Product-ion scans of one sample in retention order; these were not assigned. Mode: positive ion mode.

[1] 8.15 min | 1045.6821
1045.6897:1.00
1043.6781:0.18
959.5956:0.16
958.5958:0.39
957.5919:0.71
886.5767:0.24
885.5782:0.18
798.5018:0.15
773.4839:0.16
771.4738:0.14
755.4670:0.16
351.2170:0.15
335.2160:0.18
333.2014:0.23

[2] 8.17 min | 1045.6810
1045.6827:1.00
958.5881:0.33
957.5952:0.46
885.5685:0.12
867.5478:0.15
773.4954:0.11
755.4690:0.15
717.4495:0.11
715.4770:0.12
699.4786:0.13
699.4406:0.13
683.4418:0.11
505.2804:0.13
333.1987:0.19

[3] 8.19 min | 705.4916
618.4059:0.38
617.4020:1.00
463.2664:0.73
445.2540:0.29
391.2436:0.38
362.1676:0.31
351.1760:0.36
335.2199:0.35
311.1467:0.35
295.1506:0.32
223.1324:0.68
211.0587:0.61
184.0726:0.28
139.0384:0.34

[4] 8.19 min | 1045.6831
1045.6812:1.00
1043.6698:0.08
958.5911:0.23
957.5908:0.30
917.5669:0.10
886.5680:0.12
885.5667:0.15
867.5608:0.09
797.4922:0.11
773.4825:0.10
755.4763:0.10
739.4779:0.09
725.4639:0.08
715.4421:0.09

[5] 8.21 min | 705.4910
618.4054:0.19
617.4020:0.53
576.3586:0.17
575.3548:0.49
557.3447:0.25
488.2704:0.27
487.2654:1.00
475.2668:0.16
464.2686:0.15
463.2661:0.62
423.2350:0.16
335.2185:0.15
263.1252:0.22
207.0999:0.19

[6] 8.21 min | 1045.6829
1045.6826:1.00
1043.6622:0.09
959.6030:0.09
958.5977:0.24
957.5942:0.43
886.5765:0.10
885.5724:0.18
883.5773:0.09
867.5632:0.09
797.4791:0.11
773.4772:0.09
755.4686:0.11
741.4633:0.09
629.3709:0.10

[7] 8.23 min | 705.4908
617.3990:0.46
577.3676:0.43
576.3574:0.27
575.3539:0.84
557.3442:0.48
488.2680:0.24
487.2649:1.00
463.2642:0.67
435.2336:0.46
423.2336:0.64
335.1442:0.37
263.1238:0.37
211.0573:0.24
207.0994:0.36

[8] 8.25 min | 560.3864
560.3904:0.19
516.3356:0.05
515.3304:0.16
460.2673:0.18
459.2657:0.38
448.2668:0.14
405.2155:0.05
404.2055:0.32
403.2028:1.00
348.1422:0.10
347.1389:0.26
291.0763:0.12
236.1272:0.05
181.1216:0.06

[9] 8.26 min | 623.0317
623.0317:0.98
558.0157:0.30
541.0081:0.12
540.0056:1.00
477.9885:0.37
475.9925:0.22
457.9869:0.05
455.9854:0.15
415.9723:0.10
413.9756:0.12
393.9692:0.16
351.9592:0.06
331.9529:0.10
289.9431:0.05

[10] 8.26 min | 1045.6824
1045.6836:0.80
1043.6665:1.00
957.5939:0.29
956.5850:0.29
955.5767:0.52
885.5586:0.19
883.5586:0.25
795.4600:0.23
771.4619:0.18
741.4526:0.19
699.4531:0.15
629.3687:0.19
589.3501:0.16
333.2007:0.24

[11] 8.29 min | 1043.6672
1043.6689:1.00
958.5929:0.22
957.5932:0.41
955.5725:0.30
915.5445:0.23
885.5597:0.23
884.5529:0.25
883.5518:0.31
717.4373:0.21
643.3780:0.21
641.3622:0.24
543.3337:0.26
333.2080:0.21
275.1967:0.24

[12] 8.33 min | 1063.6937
1063.6951:1.00
1061.6770:0.07
975.5944:0.06
933.5648:0.07
917.5988:0.09
904.5814:0.11
903.5841:0.18
743.4690:0.07
729.4522:0.06
715.4420:0.06
603.3527:0.07
589.3342:0.08
587.3487:0.08
405.2218:0.06

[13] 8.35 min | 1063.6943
1063.6930:1.00
934.5564:0.14
933.5609:0.18
917.5918:0.10
904.5820:0.19
903.5804:0.30
901.5822:0.12
813.4750:0.11
773.4512:0.16
757.4805:0.12
755.4731:0.11
739.4422:0.10
627.3510:0.12
589.3364:0.12

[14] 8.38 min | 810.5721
810.5720:0.74
611.4008:0.22
582.3665:0.30
432.3456:0.33
418.3272:0.56
348.2881:0.40
313.1241:0.27
312.1203:0.21
203.0525:0.77
202.0453:0.22
201.0370:1.00
185.0446:0.23
184.0737:0.32
146.9854:0.39

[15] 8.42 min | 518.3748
473.3175:0.12
418.2575:0.10
417.2539:0.37
362.1951:0.23
361.1919:1.00
306.1330:0.05
305.1297:0.31
249.0673:0.06

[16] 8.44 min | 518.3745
473.3211:0.06
418.2576:0.09
417.2545:0.33
362.1950:0.22
361.1921:1.00
306.1308:0.04
305.1306:0.20
249.0670:0.05

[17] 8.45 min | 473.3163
417.2584:0.13
362.1954:0.25
361.1918:1.00
306.1340:0.09
305.1302:0.53
250.0714:0.04
249.0697:0.29
106.0510:0.05

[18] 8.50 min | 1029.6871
1029.7004:1.00
1027.6783:0.83
942.6058:0.37
941.5986:0.42
939.5891:0.53
901.5729:0.30
869.5775:0.42
757.4854:0.40
755.4594:0.27
741.4563:0.53
717.4530:0.32
653.3742:0.31
613.3726:0.38
335.2207:0.32

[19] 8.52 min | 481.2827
481.2814:1.00
478.5258:0.16
478.2530:0.14
356.3894:0.14
329.3610:0.12
328.3557:0.37
285.3346:0.12
285.1713:0.12
284.3381:0.12
247.2477:0.13
228.2664:0.22
228.2325:0.11
111.1189:0.27
109.0725:0.11

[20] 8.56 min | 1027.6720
1027.6807:1.00
942.6069:0.49
941.6012:0.82
940.5916:0.49
939.5793:0.62
867.5551:0.56
857.5790:0.43
795.5096:0.48
769.4692:0.48
737.4646:0.42
629.3629:0.60
571.3600:0.45
433.2588:0.43
317.2082:0.63

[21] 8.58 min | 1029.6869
1029.6936:0.76
1027.6743:0.27
943.6065:0.34
942.6081:0.72
941.5990:1.00
923.5884:0.26
901.5640:0.28
854.5104:0.26
853.5067:0.59
755.4678:0.23
739.4742:0.27
717.4556:0.22
335.2181:0.24
333.2041:0.22

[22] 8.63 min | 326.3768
326.3760:1.00
284.2973:0.06
257.3034:0.04
256.3023:0.05
229.2421:0.04
224.1721:0.05
200.2072:0.10
170.1625:0.05
149.0886:0.06
125.1334:0.05
119.0745:0.05
109.1059:0.06
103.0969:0.07
102.0922:0.04

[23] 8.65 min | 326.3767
326.3760:1.00
324.3622:0.03
324.3320:0.05
284.3092:0.04
279.1071:0.05
251.1177:0.05
239.0946:0.04
238.1460:0.04
231.1482:0.04
207.1039:0.04
183.0798:0.06
123.0852:0.04
111.1155:0.04
100.1128:0.03

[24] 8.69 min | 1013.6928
1013.6964:0.76
1011.6860:0.24
927.6037:0.28
926.6026:0.55
925.6016:1.00
907.5955:0.22
867.5677:0.21
837.5149:0.20
797.4888:0.23
781.4773:0.18
773.4821:0.18
755.4726:0.17
571.3550:0.23
335.2165:0.21

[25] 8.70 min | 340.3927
340.3929:1.00
338.3416:0.14
324.3240:0.01
296.3287:0.01
256.2619:0.01
197.0966:0.01
175.0959:0.01
163.1465:0.01
137.1401:0.01
131.0863:0.01
122.1112:0.01
121.1008:0.01
111.0812:0.01
97.1061:0.02

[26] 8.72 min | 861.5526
861.5594:0.11
771.5065:0.15
731.4112:0.11
675.3559:0.12
619.2885:0.10
563.2199:0.15
528.3049:0.31
527.2966:0.60
472.2415:0.28
471.2402:0.78
416.1753:0.15
415.1765:1.00
205.1261:0.10
163.1105:0.13

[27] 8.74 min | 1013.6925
1013.6906:1.00
1011.6737:0.19
927.6136:0.20
926.6068:0.36
925.6040:0.86
923.5944:0.25
886.5810:0.20
885.5713:0.31
867.5950:0.27
853.5805:0.19
797.4839:0.24
741.4901:0.24
739.4818:0.25
701.4676:0.26

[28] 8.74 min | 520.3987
520.3949:0.17
296.1476:0.19
278.1382:0.34
251.1449:0.10
250.1449:1.00
232.1321:0.21
209.1144:0.21
208.1349:0.10
191.1100:0.27
190.1183:0.06
179.1073:0.08
163.1120:0.16
149.1040:0.07
133.1013:0.10

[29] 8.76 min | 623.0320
623.0328:1.00
558.0158:0.32
541.0103:0.11
540.0060:0.98
477.9890:0.41
475.9952:0.22
457.9839:0.07
455.9874:0.20
415.9708:0.13
413.9756:0.13
393.9696:0.21
351.9583:0.08
331.9534:0.10
289.9430:0.08

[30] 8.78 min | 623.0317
623.0319:1.00
558.0163:0.34
541.0078:0.11
540.0056:0.95
477.9873:0.38
475.9942:0.26
457.9821:0.07
455.9870:0.20
415.9709:0.16
413.9765:0.15
393.9704:0.23
351.9586:0.10
331.9544:0.10
289.9437:0.08

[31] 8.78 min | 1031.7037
1031.7046:1.00
1029.6863:0.28
945.6172:0.21
944.6205:0.51
943.6127:0.92
925.6011:0.14
857.5753:0.16
839.5599:0.15
769.4921:0.19
643.3768:0.16
629.3721:0.19
617.3679:0.18
335.2202:0.25
181.0491:0.17

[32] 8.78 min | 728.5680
590.5605:0.05
589.5530:0.20
548.5060:0.05
531.5001:0.05
530.4916:0.13
368.3144:0.09
338.3047:0.04
294.2784:0.10
277.2712:0.18
276.2680:1.00
273.2636:0.04
272.2571:0.16
259.2413:0.14
247.2429:0.05

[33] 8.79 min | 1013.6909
1013.6851:0.89
1011.6797:1.00
925.5931:0.36
924.5867:0.32
923.5903:0.79
886.5752:0.30
885.5706:0.45
883.5532:0.25
853.5854:0.26
851.5575:0.27
795.4673:0.27
739.4811:0.40
335.2197:0.26
277.2152:0.32

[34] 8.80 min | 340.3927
340.3927:1.00
338.3415:0.07
114.0959:0.01
102.0924:0.01
97.1086:0.01

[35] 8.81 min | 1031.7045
1031.6995:1.00
945.6196:0.17
944.6151:0.57
943.6171:0.81
871.5897:0.17
857.5798:0.10
784.5053:0.10
783.4995:0.17
717.4569:0.12
699.4655:0.11
643.3790:0.10
629.3672:0.21
335.2186:0.10
333.2016:0.11

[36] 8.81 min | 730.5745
591.5587:0.11
590.5607:0.46
589.5524:1.00
339.2872:0.23
306.2754:0.16
277.2713:0.12
277.2173:0.14
276.2685:0.32
184.0747:0.22
161.1298:0.10
151.1172:0.10
147.1164:0.07
121.1038:0.07
109.1036:0.12

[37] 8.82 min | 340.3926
340.3925:1.00
338.3392:0.03
97.1053:0.01

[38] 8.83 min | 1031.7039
1031.7046:1.00
945.6201:0.11
944.6176:0.41
943.6131:0.66
901.5707:0.11
871.5880:0.16
813.4777:0.14
783.5065:0.16
741.4520:0.12
643.3788:0.12
630.3696:0.13
629.3725:0.14
405.2224:0.12
333.2023:0.11

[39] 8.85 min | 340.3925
340.3927:1.00
338.3791:0.01
338.3416:0.02

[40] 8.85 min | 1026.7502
943.6141:0.99
781.4897:0.89
743.4741:0.56
741.4672:0.53
643.3760:0.58
629.3662:1.00
589.3320:0.81
491.3784:0.50
277.2130:0.63
275.1975:0.47
261.2212:0.49
259.2057:0.58
229.1454:0.73
151.1124:0.49

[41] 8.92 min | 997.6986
997.6956:0.66
911.6146:0.23
910.6122:0.60
909.6070:1.00
892.6082:0.19
891.6027:0.21
821.5155:0.32
797.5237:0.24
796.5833:0.15
758.4979:0.15
757.4869:0.27
739.4739:0.17
727.4742:0.15
335.2152:0.24

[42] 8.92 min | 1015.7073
1015.7112:1.00
1013.6859:0.57
927.6157:0.48
926.6047:0.34
925.5930:0.50
886.5867:0.25
885.5743:0.47
795.5002:0.29
773.4835:0.30
741.4806:0.23
643.3825:0.23
629.3633:0.34
589.3375:0.24
445.2524:0.27

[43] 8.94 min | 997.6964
997.6990:0.71
911.6118:0.19
910.6118:0.50
909.6080:1.00
892.6063:0.19
891.5928:0.29
869.5840:0.20
821.5201:0.26
797.5245:0.23
796.5802:0.20
757.4880:0.35
597.3754:0.21
517.3477:0.18
335.2182:0.33

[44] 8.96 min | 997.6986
997.7003:0.71
910.6145:0.47
909.6085:1.00
891.5955:0.38
870.5771:0.37
869.5809:0.50
851.5690:0.25
781.4948:0.33
758.4888:0.26
757.4867:0.46
739.4690:0.24
727.4764:0.23
597.3747:0.25
335.2189:0.38

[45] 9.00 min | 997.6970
997.6869:0.93
995.6790:0.41
910.6094:0.50
909.6086:0.84
908.6030:0.34
907.5893:0.47
870.5832:0.34
869.5883:0.64
781.4875:0.54
757.4817:0.67
740.4762:0.36
725.4675:0.38
557.3417:0.34
335.2198:1.00

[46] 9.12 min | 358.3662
358.3660:0.16
313.1933:0.06
286.3430:0.05
285.3341:0.17
284.3310:1.00
283.3186:0.12
282.3148:0.60
133.0493:0.04

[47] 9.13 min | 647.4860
647.4887:0.35
629.4792:0.15
560.4023:0.34
559.3951:1.00
518.3895:0.16
407.2776:0.31
378.2245:0.18
277.2172:0.24
259.2062:0.18
247.1321:0.15
211.0597:0.24
198.0502:0.19
193.1187:0.18
177.0903:0.60

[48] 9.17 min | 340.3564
340.3564:1.00
338.3416:0.01

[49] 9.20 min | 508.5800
508.5794:1.00
506.5856:0.01
357.3918:0.04
356.3889:0.15
342.3769:0.01
314.3061:0.01
310.3417:0.01
284.3300:0.05
282.2829:0.02
259.1209:0.01
256.2990:0.03
142.1569:0.01
123.1205:0.01
109.1040:0.01

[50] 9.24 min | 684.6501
667.6466:0.16
666.6412:0.31
649.6361:0.04
648.6296:0.05
384.3828:0.07
318.2985:0.09
301.2936:0.06
300.2875:0.40
283.2803:0.15
282.2779:1.00
266.2561:0.04
265.2547:0.20
264.2689:0.37
252.2648:0.08

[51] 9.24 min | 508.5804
508.5800:1.00
357.3924:0.02
356.3859:0.11
340.3935:0.01
338.3725:0.01
300.3312:0.01
284.3284:0.03
282.3138:0.01
256.3018:0.03
244.1340:0.01
189.1330:0.01
156.0674:0.01
121.0652:0.01
111.0425:0.01

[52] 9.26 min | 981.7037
981.7049:0.46
963.6760:0.23
895.6239:0.21
894.6201:0.57
893.6118:1.00
876.6082:0.27
875.5944:0.41
805.5245:0.22
780.5869:0.30
742.4973:0.25
741.4925:0.53
669.4653:0.33
517.3438:0.21
335.2170:0.26

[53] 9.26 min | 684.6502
667.6404:0.16
666.6410:0.37
649.6303:0.08
648.6290:0.10
384.3827:0.06
318.2969:0.11
301.2910:0.08
300.2906:0.38
283.2824:0.18
282.2792:1.00
270.2775:0.06
265.2534:0.20
264.2672:0.55
252.2654:0.10

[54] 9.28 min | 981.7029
981.7065:0.69
894.6203:0.40
893.6116:1.00
855.5927:0.23
854.5771:0.24
853.5954:0.49
835.5693:0.34
805.5236:0.30
781.5044:0.28
766.4906:0.27
765.4910:0.53
742.4928:0.25
741.4955:0.46
700.4808:0.26

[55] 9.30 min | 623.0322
623.0316:0.83
558.0157:0.35
541.0060:0.13
540.0056:1.00
477.9888:0.38
475.9948:0.27
457.9811:0.06
455.9865:0.23
415.9719:0.16
413.9761:0.19
393.9700:0.25
351.9583:0.10
331.9518:0.13
289.9417:0.09

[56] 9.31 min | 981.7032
981.7052:0.62
894.6171:0.32
893.6131:0.91
892.6051:0.34
891.6048:0.51
875.6061:0.31
854.5883:0.57
853.5805:0.94
835.5705:0.39
765.4869:0.54
742.4952:0.34
741.4929:1.00
701.4691:0.55
541.3482:0.33

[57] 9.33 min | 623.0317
623.0308:0.93
558.0168:0.27
541.0081:0.12
540.0059:1.00
477.9881:0.38
475.9938:0.25
457.9845:0.06
455.9870:0.21
415.9715:0.15
413.9773:0.15
393.9708:0.27
351.9596:0.08
331.9526:0.13
289.9420:0.07

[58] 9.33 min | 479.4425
479.4395:1.00
357.3921:0.05
356.3855:0.04
328.3557:0.52
310.3428:0.09
284.3298:0.05
256.3031:0.05
228.2737:0.07
207.1026:0.05
137.1014:0.04
109.0871:0.04
97.1063:0.04
96.0487:0.05
95.0880:0.05

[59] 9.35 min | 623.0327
623.0320:1.00
558.0178:0.27
541.0090:0.10
540.0057:0.83
477.9889:0.34
475.9931:0.23
455.9866:0.14
415.9727:0.14
413.9774:0.13
393.9683:0.20
373.9639:0.06
351.9604:0.06
331.9543:0.08
289.9423:0.08

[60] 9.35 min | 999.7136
999.7109:0.55
912.6278:0.60
911.6204:1.00
894.6137:0.24
893.6193:0.20
823.5350:0.36
757.4922:0.21
739.4772:0.20
669.4004:0.20
627.3787:0.25
445.2614:0.20
335.2167:0.25
317.2097:0.34
181.0487:0.23

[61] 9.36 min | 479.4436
479.4443:0.34
356.3936:0.23
340.3062:0.11
329.3553:0.11
328.3550:1.00
310.3450:0.12
284.3274:0.19
228.2624:0.09
226.2136:0.15
193.0833:0.09
167.0578:0.10
123.1141:0.13
121.0993:0.11
115.0789:0.10

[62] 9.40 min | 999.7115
999.7162:1.00
912.6280:0.47
911.6183:0.77
871.5936:0.53
783.5059:0.48
781.4866:0.57
757.4844:0.54
717.4556:0.46
669.3969:0.57
629.3661:0.59
605.3719:0.52
557.3464:0.41
445.2543:0.52
389.2253:0.39

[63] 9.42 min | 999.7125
999.7130:0.77
912.6281:0.52
911.6242:1.00
871.5897:0.54
853.5695:0.31
783.5021:0.76
781.4769:0.37
741.4541:0.58
723.4443:0.35
685.4628:0.33
629.3664:0.42
589.3344:0.32
587.3704:0.36
445.2520:0.32

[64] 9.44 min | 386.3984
369.3932:0.05
368.3889:0.13
338.3770:0.13
324.3650:0.04
301.3301:0.14
300.3263:1.00
285.3361:0.18
284.3314:0.85
283.3191:0.17
282.3127:0.83

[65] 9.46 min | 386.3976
384.4048:0.05
368.3851:0.20
339.3841:0.04
338.3734:0.13
301.3279:0.16
300.3265:0.86
298.3094:0.05
285.3315:0.14
284.3294:1.00
283.3158:0.14
282.3145:0.57

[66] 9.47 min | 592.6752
592.6733:1.00
590.6594:0.05
327.3361:0.15
311.3105:0.08
310.3094:0.51
309.3236:0.09

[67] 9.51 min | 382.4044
382.4009:1.00
380.3864:0.08
341.4025:0.04
341.3638:0.06
340.3968:0.28
340.3559:0.36
339.3826:0.05
338.3825:0.30
338.3456:0.04
301.2805:0.04
282.3239:0.04
203.0222:0.04
123.1219:0.06
98.0629:0.05

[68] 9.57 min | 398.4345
398.4320:0.24
396.4557:1.00
380.4174:0.08
340.3989:0.12
328.3561:0.26
311.3467:0.09
310.3497:0.28
272.2928:0.12
189.1654:0.08
173.1281:0.09
150.1374:0.09
144.1746:0.10
109.0669:0.26
97.0667:0.22

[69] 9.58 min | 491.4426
491.4405:1.00
489.4225:0.33
489.3060:0.03
489.2777:0.03
418.2593:0.03
354.8153:0.03
326.8203:0.03
324.8176:0.03
219.8729:0.03
218.1958:0.03
197.1963:0.03
193.1924:0.03
191.0685:0.03
158.0984:0.03

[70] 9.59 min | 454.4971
452.5184:0.15
302.3355:0.06
301.3299:0.24
300.3255:1.00
282.3124:0.11
149.1333:0.04
135.1210:0.09
107.0882:0.04
95.0901:0.05

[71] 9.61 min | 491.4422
491.4425:1.00
489.4219:0.27
489.3730:0.05
489.3204:0.04
336.7978:0.03
334.8246:0.04
318.7896:0.03
299.8361:0.03
282.3183:0.03
267.2540:0.03
191.1398:0.03
141.1678:0.03
136.1179:0.03

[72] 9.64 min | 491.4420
491.4395:1.00
489.4220:0.38
444.8062:0.07
415.4248:0.05
293.2732:0.06
272.2778:0.05
270.3157:0.08
254.1431:0.05
242.2773:0.05
226.8938:0.13
179.1447:0.07

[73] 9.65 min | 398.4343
398.4287:0.07
396.4523:1.00
396.4191:0.42
352.3997:0.06
338.3745:0.06
329.3526:0.04
328.3525:0.12
310.3433:0.16
300.3243:0.05
283.3189:0.05
282.3192:0.06
273.2963:0.04
272.2972:0.05

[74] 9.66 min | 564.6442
564.6412:1.00
562.6317:0.02
562.3932:0.01
312.3682:0.02
312.3286:0.02
310.3051:0.02
285.3300:0.01
284.3300:0.01
284.2975:0.03
282.3198:0.02
282.2839:0.03
266.2887:0.03
227.2132:0.02
110.1044:0.01

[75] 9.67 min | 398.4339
398.4295:0.14
396.4566:1.00
396.4175:0.43
380.4271:0.08
328.3554:0.47
323.3367:0.21
312.3581:0.15
310.3457:0.61
300.3191:0.09
282.3109:0.14
272.2946:0.14
198.2233:0.11
124.1146:0.07
97.1035:0.08

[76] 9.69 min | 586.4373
586.4320:0.06
558.0174:0.06
531.3784:0.10
530.3746:0.23
476.3164:0.04
475.3166:0.39
474.3116:1.00
419.2524:0.23
418.2510:0.59
362.1862:0.19
324.2076:0.04

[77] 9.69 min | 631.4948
587.4436:0.16
586.4388:0.42
531.3763:0.21
530.3744:0.58
475.3123:0.24
474.3128:1.00
419.2525:0.06
418.2502:0.23
362.1836:0.05

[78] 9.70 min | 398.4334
398.4294:0.12
396.4561:1.00
380.3858:0.06
352.3968:0.06
328.3554:0.31
312.3632:0.11
311.3496:0.11
310.3406:0.36
284.3245:0.13
272.2922:0.11
212.2367:0.08
149.1381:0.07
146.1054:0.06
135.1135:0.06

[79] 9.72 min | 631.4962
587.4415:0.08
586.4377:0.26
532.3708:0.07
531.3779:0.23
530.3762:0.62
530.3049:0.05
475.3152:0.34
474.3109:1.00
418.2482:0.27
362.1893:0.07

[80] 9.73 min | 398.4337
398.4343:0.23
396.4521:1.00
328.3521:0.26
312.3576:0.06
311.3487:0.07
310.3445:0.33
284.3249:0.07
282.3133:0.12
272.2936:0.11
244.2589:0.10
240.2713:0.06
144.1700:0.07
143.0898:0.06
109.1035:0.05

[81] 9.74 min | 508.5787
508.5822:1.00
506.5636:0.03
357.3947:0.05
356.3866:0.36
340.3992:0.02
338.3758:0.04
310.3073:0.02
282.2864:0.02
257.3032:0.02
256.2972:0.02
254.2464:0.02

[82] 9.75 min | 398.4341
396.4547:1.00
380.4219:0.09
340.3535:0.13
328.3549:0.19
311.3539:0.09
310.3445:0.33
300.3239:0.08
282.3134:0.07
270.2777:0.05
254.2844:0.08
252.2716:0.06
244.2617:0.08
228.2684:0.05
158.1101:0.04

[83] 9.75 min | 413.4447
413.4466:0.14
409.7222:0.06
395.4443:0.47
394.4414:1.00
394.3909:0.08
369.4065:0.15
368.3871:0.83
353.3968:0.09
352.3930:0.15
296.2954:0.14
145.1002:0.06
126.1323:0.06
123.0482:0.05
100.1161:0.10

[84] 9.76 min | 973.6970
973.7002:0.49
886.6088:0.53
885.6096:1.00
867.5958:0.21
827.6074:0.29
814.5978:0.30
813.5862:0.43
795.5808:0.24
740.5099:0.24
739.5031:0.31
725.4856:0.40
701.5050:0.33
661.4708:0.20
333.2089:0.19

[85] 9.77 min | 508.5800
508.5788:1.00
357.3900:0.05
356.3863:0.39
338.3784:0.04
284.3270:0.02
256.2986:0.03

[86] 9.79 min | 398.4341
396.4529:1.00
396.4235:0.68
396.3141:0.06
342.3669:0.08
340.3511:0.19
329.3578:0.06
328.3571:0.17
311.3546:0.13
310.3465:0.21
300.3251:0.05
284.2869:0.08
272.2903:0.06
244.2612:0.17
130.1617:0.09

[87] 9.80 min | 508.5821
508.5797:1.00
357.3933:0.05
356.3875:0.45
338.3761:0.05
300.3218:0.02
282.3203:0.02
256.2977:0.02

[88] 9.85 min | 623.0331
623.0324:0.75
558.0173:0.27
541.0104:0.14
540.0067:1.00
477.9868:0.35
475.9930:0.24
457.9847:0.08
455.9889:0.13
415.9731:0.16
413.9732:0.13
393.9666:0.28
373.9624:0.07
351.9627:0.07
331.9529:0.08

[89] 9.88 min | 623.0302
623.0328:0.87
558.0159:0.34
541.0075:0.14
540.0065:1.00
478.9899:0.08
477.9892:0.48
475.9926:0.30
455.9907:0.20
415.9737:0.16
413.9771:0.14
393.9695:0.27
331.9479:0.11
287.9467:0.08
269.9360:0.09

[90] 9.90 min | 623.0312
623.0322:0.95
558.0133:0.37
541.0094:0.13
540.0075:1.00
477.9876:0.45
475.9954:0.25
455.9865:0.16
415.9707:0.14
413.9747:0.15
393.9703:0.28
351.9593:0.08
349.9625:0.07
331.9451:0.08
287.9465:0.07

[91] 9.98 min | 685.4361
685.4269:1.00
630.3875:0.13
629.3712:0.20
577.3733:0.12
465.2497:0.08
423.2015:0.07
361.2573:0.07
357.1605:0.06
263.1734:0.07
209.0787:0.08
195.0656:0.09
193.1137:0.07
179.0750:0.06
123.0434:0.07

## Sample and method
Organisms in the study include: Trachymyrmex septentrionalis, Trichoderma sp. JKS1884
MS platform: maXis
Time: day 0
Material: fungus garden
Treatment: PBS control
Extract: dichloromethane:methanol 2:1
Title: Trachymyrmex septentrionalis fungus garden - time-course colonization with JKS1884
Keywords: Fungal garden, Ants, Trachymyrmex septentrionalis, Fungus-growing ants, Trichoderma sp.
